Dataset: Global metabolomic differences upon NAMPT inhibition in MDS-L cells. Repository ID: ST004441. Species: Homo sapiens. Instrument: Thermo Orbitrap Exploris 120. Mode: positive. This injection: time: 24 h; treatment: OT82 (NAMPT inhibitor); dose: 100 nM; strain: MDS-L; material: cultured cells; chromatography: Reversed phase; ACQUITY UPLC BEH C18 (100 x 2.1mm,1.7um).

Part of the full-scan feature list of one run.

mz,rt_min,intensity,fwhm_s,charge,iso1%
262.859,0.67,1.5e5,4,-,-
922.387,0.67,1.3e5,1,-,-
177.025,0.67,1.2e5,2,-,-
214.006,0.68,3.8e5,1,-,-
271.965,0.68,3.3e5,2,-,-
576.679,0.68,3.3e5,7,-,-
598.661,0.68,3.1e5,7,-,-
656.620,0.68,2.7e5,7,-,-
714.579,0.68,2.3e5,3,-,-
175.058,0.68,2.1e5,1,-,-
578.629,0.68,2.0e5,1,-,-
578.676,0.68,2.0e5,7,-,-
634.638,0.68,1.8e5,6,-,-
752.504,0.68,1.8e5,1,-,-
520.670,0.68,1.5e5,1,-,-
786.484,0.68,1.4e5,1,-,-
660.614,0.68,1.3e5,1,-,-
164.008,0.68,1.3e5,2,-,-
143.988,0.68,1.2e5,1,-,-
574.682,0.68,2.3e5,7,-,-
596.664,0.68,2.0e5,7,-,-
600.658,0.68,1.9e5,7,-,-
102.055,0.68,1.8e5,67,-,-
718.573,0.68,9.6e4,1,-,-
323.012,0.69,1.6e5,2,-,-
493.996,0.69,4.7e5,1,-,-
613.160,0.69,3.9e5,1,-,-
710.079,0.69,3.8e5,1,-,-
176.055,0.69,3.5e5,1,-,-
828.257,0.69,3.5e5,1,-,-
176.066,0.69,3.2e5,1,-,-
200.975,0.69,3.1e5,1,-,-
445.971,0.69,3.1e5,1,-,-
123.055,0.69,2.5e5,3,-,-
158.154,0.69,2.3e5,15,-,-
234.025,0.69,2.2e5,1,-,-
168.066,0.69,1.8e5,1,-,-
130.086,0.69,1.8e5,2,-,-
474.739,0.69,1.3e5,5,-,-
326.014,0.69,1.0e5,3,-,-
518.721,0.70,4.2e5,7,-,-
422.788,0.70,4.2e5,4,-,-
300.863,0.70,3.5e5,3,-,-
516.724,0.70,3.5e5,7,-,-
540.702,0.70,3.2e5,5,-,-
148.043,0.70,3.2e5,1,-,-
520.765,0.70,3.1e5,3,-,-
336.840,0.70,3.1e5,3,-,-
268.894,0.70,2.7e5,5,-,-
538.706,0.70,2.5e5,7,-,-
462.759,0.70,2.3e5,5,-,-
416.780,0.70,2.3e5,4,-,-
242.100,0.70,2.2e5,1,-,-
159.031,0.70,2.2e5,1,-,-
129.052,0.70,2.2e5,1,-,-
306.871,0.70,2.2e5,2,-,-
231.084,0.70,2.0e5,1,-,-
542.700,0.70,2.0e5,5,-,-
166.934,0.70,1.9e5,6,-,-
275.110,0.70,1.8e5,1,-,-
476.736,0.70,1.8e5,4,-,-
638.679,0.70,1.6e5,3,-,-
544.744,0.70,1.6e5,3,-,-
464.803,0.70,1.6e5,3,-,-
418.777,0.70,1.5e5,5,-,-
189.052,0.70,1.4e5,1,-,-
196.878,0.70,1.1e5,4,-,-
264.911,0.70,1.1e5,3,-,-
614.635,0.70,1.1e5,4,-,-
592.654,0.70,9.6e4,6,-,-
532.698,0.70,9.0e4,5,-,-
195.003,0.70,8.0e4,4,-,-
158.096,0.70,7.5e4,23,-,-
358.821,0.70,4.6e5,3,-,-
482.744,0.70,4.4e5,5,-,-
480.747,0.70,4.1e5,6,-,-
80.021,0.70,3.7e5,3,-,-
203.008,0.70,3.6e5,1,-,-
364.829,0.70,3.4e5,3,-,-
438.780,0.70,3.3e5,7,-,-
436.783,0.70,3.1e5,6,-,-
244.896,0.70,3.0e5,2,-,-
398.840,0.70,2.7e5,2,-,-
200.907,0.70,2.7e5,8,-,-
220.118,0.70,2.6e5,2,-,-
498.783,0.70,2.5e5,2,-,-
124.938,0.70,2.4e5,6,-,-
484.789,0.70,2.1e5,3,-,-
378.824,0.70,2.1e5,4,-,-
522.762,0.70,2.0e5,3,-,-
660.662,0.70,1.9e5,3,-,-
440.825,0.70,1.7e5,3,-,-
349.183,0.70,1.7e5,1,-,-
582.766,0.70,1.6e5,2,-,-
380.821,0.70,1.5e5,5,-,-
420.822,0.70,1.5e5,2,-,-
602.703,0.70,1.5e5,4,-,-
360.819,0.70,1.4e5,4,-,-
496.721,0.70,1.4e5,3,-,-
498.718,0.70,1.3e5,4,-,-
